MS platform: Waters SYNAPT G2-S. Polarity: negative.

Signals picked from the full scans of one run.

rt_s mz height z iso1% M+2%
1004 100.926 6.1e2 - - -
1004 157.901 5.0e2 - - -
1004 502.852 4.1e2 - - -
1004 267.234 3.8e2 - - -
1007 425.366 5.8e2 - - -
1007 93.046 5.7e2 - - -
1007 405.268 5.5e2 - - -
1007 223.134 5.4e2 - - -
1007 193.088 5.3e2 - - -
1007 868.640 5.2e2 - - -
1007 301.166 5.2e2 - - -
1007 168.030 5.1e2 - - -
1007 310.150 4.9e2 - - -
1007 571.347 4.8e2 - - -
1007 445.148 4.7e2 - - -
1007 319.229 3.9e2 - - -
1007 367.216 3.8e2 - - -
1010 269.139 6.2e2 - - -
1010 309.208 6.0e2 - - -
1010 162.020 5.8e2 - - -
1010 498.309 5.6e2 - - -
1010 299.188 5.6e2 - - -
1010 323.152 5.4e2 - - -
1010 568.842 5.2e2 - - -
1010 243.954 5.1e2 - - -
1010 267.160 5.1e2 - - -
1010 257.213 5.0e2 - - -
1010 323.109 5.0e2 - - -
1010 249.116 4.9e2 - - -
1010 161.893 4.6e2 - - -
1010 243.180 4.6e2 - - -
1010 974.880 4.5e2 - - -
1010 345.137 4.5e2 - - -
1010 229.145 4.5e2 - - -
1010 247.171 4.3e2 - - -
1010 572.348 4.3e2 - - -
1010 365.200 4.2e2 - - -
1010 351.184 4.1e2 - - -
1010 784.706 4.1e2 - - -
1010 773.492 4.0e2 - - -
1010 287.223 4.0e2 - - -
1010 255.161 3.9e2 - - -
1010 287.150 3.8e2 - - -
1013 349.205 6.7e2 - - -
1013 950.870 5.0e2 - - -
1013 297.170 4.7e2 - - -
1013 171.103 4.5e2 - - -
1017 213.114 4.8e2 - - -
1017 182.083 4.5e2 - - -
1017 284.268 4.0e2 - - -
1017 313.203 4.0e2 - - -
1017 953.856 3.9e2 - - -
1017 117.920 3.8e2 - - -
1017 585.368 3.6e2 - - -
1017 723.582 3.4e2 - - -
1020 980.885 6.2e2 - - -
1020 292.949 5.8e2 - - -
1020 990.799 5.2e2 - - -
1020 286.145 4.3e2 - - -
1020 113.989 4.2e2 - - -
1020 1091.822 4.0e2 - - -
1020 141.003 3.8e2 - - -
1020 114.989 3.1e2 - - -
1023 732.532 5.8e2 - - -
1023 911.686 5.0e2 - - -
1023 509.150 4.0e2 - - -
1023 269.249 3.6e2 - - -
1023 507.150 3.5e2 - - -
1023 529.428 3.5e2 - - -
1026 113.926 5.9e2 - - -
1026 958.888 4.9e2 - - -
1026 610.563 4.6e2 - - -
1026 171.067 4.2e2 - - -
1026 171.048 4.0e2 - - -
1030 344.963 4.7e2 - - -
1030 291.081 3.2e2 - - -
1033 220.966 5.9e2 - - -
1033 954.660 5.2e2 - - -
1033 180.999 5.0e2 - - -
1033 239.060 4.0e2 - - -
1033 255.922 3.8e2 - - -
1036 910.688 5.7e2 - - -
1036 400.911 5.1e2 - - -
1036 390.953 2.9e2 - - -
1039 383.145 5.3e2 - - -
1039 736.484 4.2e2 - - -
1039 1015.829 3.5e2 - - -
1042 202.030 6.6e2 - - -
1042 996.908 4.8e2 - - -
1042 1063.653 4.4e2 - - -
1042 1091.827 4.4e2 - - -
1042 251.132 4.0e2 - - -
1042 241.109 4.0e2 - - -
1042 445.148 3.6e2 - - -
1042 323.223 3.6e2 - - -
1046 1018.944 4.9e2 - - -
1046 278.144 4.4e2 - - -
1046 471.334 3.5e2 - - -
1046 728.644 3.4e2 - - -
1049 227.166 5.0e2 - - -
